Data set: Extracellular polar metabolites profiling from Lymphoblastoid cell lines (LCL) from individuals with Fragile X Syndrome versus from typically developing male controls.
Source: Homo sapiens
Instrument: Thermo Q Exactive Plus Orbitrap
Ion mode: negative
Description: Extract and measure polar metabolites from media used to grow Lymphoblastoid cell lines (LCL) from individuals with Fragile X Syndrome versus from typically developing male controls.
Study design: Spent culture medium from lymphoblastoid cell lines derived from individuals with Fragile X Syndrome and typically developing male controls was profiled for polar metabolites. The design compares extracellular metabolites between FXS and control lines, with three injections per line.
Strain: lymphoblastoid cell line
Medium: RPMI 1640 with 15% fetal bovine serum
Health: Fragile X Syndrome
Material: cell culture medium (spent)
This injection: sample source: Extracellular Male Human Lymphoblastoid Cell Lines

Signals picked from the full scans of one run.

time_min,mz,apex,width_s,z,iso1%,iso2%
1.98,255.233,1.8e7,10,1,18,1
1.98,281.249,4.7e6,8,1,20,1
1.98,279.233,7.5e5,8,1,20,-
1.99,253.217,1.1e6,7,1,18,11
2.01,248.080,2.6e6,9,2,27,-
2.01,252.073,6.8e5,7,1,11,10
2.03,227.201,1.2e6,9,1,16,-
2.03,374.245,7.4e5,8,1,21,4
2.04,236.096,2.9e6,7,1,9,5
2.06,199.170,1.5e6,9,1,14,-
2.08,353.049,7.3e5,9,1,24,5
2.13,109.039,2.2e6,13,-,-,-
2.13,230.997,1.6e6,7,1,9,4
2.13,171.138,9.9e5,10,1,12,-
2.15,236.078,8.6e5,6,1,9,11
2.15,188.111,7.7e5,7,-,-,-
2.18,157.122,3.2e6,7,1,10,-
2.21,498.290,1.2e6,8,1,28,4
2.23,192.048,2.7e7,7,1,10,4
2.23,333.092,1.5e7,7,1,18,4
2.23,289.102,5.7e6,7,1,14,4
2.23,667.191,1.7e6,7,1,36,12
2.23,433.017,9.9e5,6,1,27,7
2.23,584.357,5.5e5,9,1,31,6
2.25,641.211,6.6e5,10,1,35,11
2.27,143.107,2.2e6,9,1,9,-
2.27,556.326,7.4e5,9,1,29,7
2.30,187.006,4.5e6,9,1,7,4
2.32,307.112,1.3e7,7,1,16,4
2.33,229.134,1.3e6,8,1,14,-
2.33,370.108,5.6e5,8,1,19,5
2.35,242.176,6.0e5,6,1,16,-
2.37,448.307,1.4e6,7,1,29,4
2.39,129.091,1.0e6,9,1,7,-
2.42,514.285,5.1e5,6,1,28,-
2.47,129.055,1.6e7,7,1,7,-
2.47,182.045,3.4e6,7,1,8,-
2.47,285.126,7.8e5,5,1,15,-
2.47,526.166,9.9e6,4,1,30,4
2.47,262.579,3.0e6,4,2,27,-
2.47,289.119,1.5e6,4,1,15,-
2.47,372.156,8.5e5,5,1,20,3
2.47,245.129,8.0e5,4,1,16,-
2.47,429.628,4.7e5,5,2,43,-
2.49,202.108,1.3e6,6,-,-,-
2.49,115.075,1.1e6,7,-,-,-
2.49,626.091,5.7e5,4,1,44,12
2.49,236.092,5.7e5,4,1,11,-
2.49,452.096,6.4e5,6,1,20,7
2.51,213.963,1.9e6,10,1,8,9
2.56,172.990,1.7e6,9,1,7,4
2.61,105.045,9.5e5,7,-,-,-
2.63,121.051,1.1e6,68,-,-,-
2.66,192.066,3.6e6,33,1,11,-
2.66,146.965,7.1e5,36,-,-,-
2.66,180.033,5.0e5,16,-,-,-
2.68,92.024,1.2e6,46,-,-,-
2.71,106.040,1.3e7,13,-,-,-
2.71,109.039,2.9e6,20,-,-,-
2.71,90.008,9.6e5,61,-,-,-
2.83,107.035,6.3e6,35,-,-,-
2.83,109.039,2.4e6,9,-,-,-
2.85,93.033,7.1e5,101,-,-,-
2.90,188.986,9.4e5,10,1,7,-
3.00,106.040,1.4e7,6,-,-,-
3.00,134.035,1.3e6,54,-,-,-
3.00,90.008,1.0e6,54,-,-,-
3.12,105.045,1.0e6,25,-,-,-
3.17,178.050,4.8e6,26,1,10,-
3.19,134.035,9.0e5,6,-,-,-
3.22,176.020,7.6e5,16,2,21,-
3.22,353.049,1.4e7,13,1,20,4
3.34,106.040,1.3e7,22,-,-,-
3.34,134.035,1.1e6,12,1,6,-
3.34,105.045,9.8e5,12,-,-,-
3.34,121.040,9.6e5,17,1,7,4
3.51,183.066,7.1e5,16,1,8,-
3.53,146.965,4.6e5,41,-,-,-
3.60,121.051,9.8e5,20,-,-,-
3.63,106.040,1.1e7,10,-,-,-
3.68,83.024,3.2e6,25,1,4,-
3.68,109.039,2.8e6,74,-,-,-
3.68,92.024,1.2e6,95,1,3,-
3.68,134.035,1.2e6,41,-,-,-
3.68,105.045,9.3e5,15,-,-,-
3.68,123.055,8.4e5,71,-,-,-
3.68,82.040,7.6e5,19,-,-,-
3.77,177.022,5.1e5,17,1,16,-
3.82,105.045,9.4e5,26,-,-,-
3.82,107.043,8.0e5,168,1,11,-
3.82,150.055,4.6e5,16,-,-,-
3.84,168.066,1.9e6,14,1,10,-
3.89,204.066,9.8e5,16,-,-,-
4.08,87.007,3.0e6,6,-,-,-
4.08,111.019,1.4e6,12,1,5,-
4.16,87.007,1.1e7,7,-,-,-
4.18,109.039,2.5e6,9,-,-,-
4.18,103.039,7.9e5,17,-,-,-
4.18,289.102,5.9e5,29,1,17,-
4.25,80.964,6.8e5,272,-,-,-
4.25,134.060,5.0e5,19,1,8,-
4.28,87.007,1.2e7,9,1,4,-
4.28,178.050,5.8e6,19,1,10,-
4.32,109.039,2.7e6,9,-,-,-
4.40,110.974,8.2e5,14,-,-,-
4.44,83.024,3.1e6,59,1,3,-
4.44,105.045,1.3e6,17,1,9,73
4.47,107.035,8.4e6,93,-,-,-
4.47,109.039,3.2e6,7,-,-,-
4.47,131.035,2.2e6,93,-,-,-
4.47,91.029,2.1e6,152,-,-,-
4.47,130.040,1.5e6,93,1,7,-
4.47,134.035,1.5e6,27,1,6,-
4.47,122.035,1.3e6,67,-,-,-
4.47,90.008,1.1e6,110,-,-,-
4.47,123.055,9.7e5,50,-,-,-
4.47,147.067,9.0e5,93,1,8,-
4.47,175.062,8.2e5,93,-,-,-
4.47,162.066,8.1e5,79,-,-,-
4.47,172.062,6.4e5,93,-,-,-
4.47,99.019,6.2e5,153,-,-,-
4.47,177.077,6.0e5,83,-,-,-
4.47,108.019,5.8e5,66,-,-,-
4.47,187.062,5.4e5,30,-,-,-
4.47,213.089,5.0e5,33,-,-,-
4.47,202.073,4.9e5,79,-,-,-
4.49,389.027,7.0e5,29,-,-,-
4.51,105.045,7.3e5,6,-,-,-
4.54,218.103,1.1e7,23,1,9,1
4.54,351.102,4.8e5,26,1,19,6
4.56,307.112,2.7e7,29,1,16,4
4.56,228.126,5.5e6,30,-,-,-
4.56,229.134,4.5e6,29,-,-,-
4.56,451.027,1.4e6,30,1,30,-
4.56,273.125,7.8e5,29,1,16,-
4.56,703.212,6.1e5,23,-,-,-
4.56,318.029,6.0e5,26,-,-,-
4.59,106.040,1.1e7,7,-,-,-
4.61,196.072,7.9e5,26,1,10,-
4.61,230.138,7.3e5,30,1,8,-
4.63,117.033,5.4e5,26,-,-,-
4.70,166.017,3.5e6,19,1,5,-
4.70,685.201,9.8e5,47,-,-,-
4.75,181.050,4.0e6,19,-,-,-
4.75,82.028,1.0e6,24,1,7,-
4.78,112.050,3.9e6,16,1,4,-
4.78,109.039,3.2e6,24,-,-,-
4.78,144.066,6.8e5,16,-,-,-
4.80,106.040,1.6e7,31,-,-,-
4.80,118.040,1.8e6,93,1,8,-
4.80,120.055,1.7e6,93,1,6,-
4.80,134.035,1.4e6,23,-,-,-
4.80,121.051,1.4e6,76,-,-,-
4.80,105.045,1.3e6,24,-,-,-
4.80,149.046,5.9e5,80,-,-,-
4.80,184.062,4.7e5,82,-,-,-
4.89,89.023,5.0e6,4,-,-,-
4.89,94.979,2.2e6,72,-,-,-
4.92,216.088,6.4e5,23,1,13,-
4.92,142.050,5.3e5,20,-,-,-
4.94,164.071,8.7e6,16,1,10,-
4.94,116.927,2.7e6,30,-,-,-
4.94,194.905,1.2e6,20,-,-,-
4.97,148.051,8.3e5,6,-,-,-
4.99,89.023,6.0e7,6,1,5,-
4.99,94.979,2.6e6,6,-,-,-
4.99,109.039,2.0e6,6,-,-,-
4.99,81.044,6.0e5,23,-,-,-
5.04,105.045,9.9e5,10,-,-,-
5.13,89.023,5.2e8,7,-,-,-
5.20,90.026,2.5e7,7,-,-,-
5.25,89.023,6.7e8,4,-,-,-
5.25,130.086,3.7e6,6,-,-,-
5.25,245.895,5.1e5,10,1,2,6
5.28,109.039,3.2e6,28,-,-,-
5.28,148.051,1.6e6,14,-,-,-
5.28,171.067,1.4e6,14,-,-,-
5.28,133.051,1.3e6,6,-,-,-
5.28,121.051,1.2e6,37,-,-,-
5.28,243.899,9.6e5,18,-,-,-
5.28,150.066,9.5e5,14,-,-,-
5.28,82.040,7.6e5,27,-,-,-
5.28,173.082,7.0e5,7,-,-,-
5.28,189.077,6.4e5,10,-,-,-
5.30,87.007,5.5e6,17,-,-,-
5.30,145.051,3.7e6,14,-,-,-
5.30,83.024,3.1e6,13,-,-,-
5.30,131.035,2.1e6,13,-,-,-
5.30,157.051,1.7e6,13,-,-,-
5.30,92.024,1.5e6,14,-,-,-
5.30,159.067,1.4e6,13,-,-,-
5.30,136.050,1.2e6,14,-,-,-
5.30,82.028,1.1e6,6,-,-,-
5.30,147.066,9.4e5,14,-,-,-
5.30,122.035,9.1e5,11,-,-,-
5.30,107.043,7.9e5,26,-,-,-
5.30,124.050,6.8e5,16,-,-,-
5.32,89.023,9.7e8,7,1,3,1
5.32,71.012,1.2e6,19,-,-,-
5.33,221.012,8.5e5,10,-,-,-
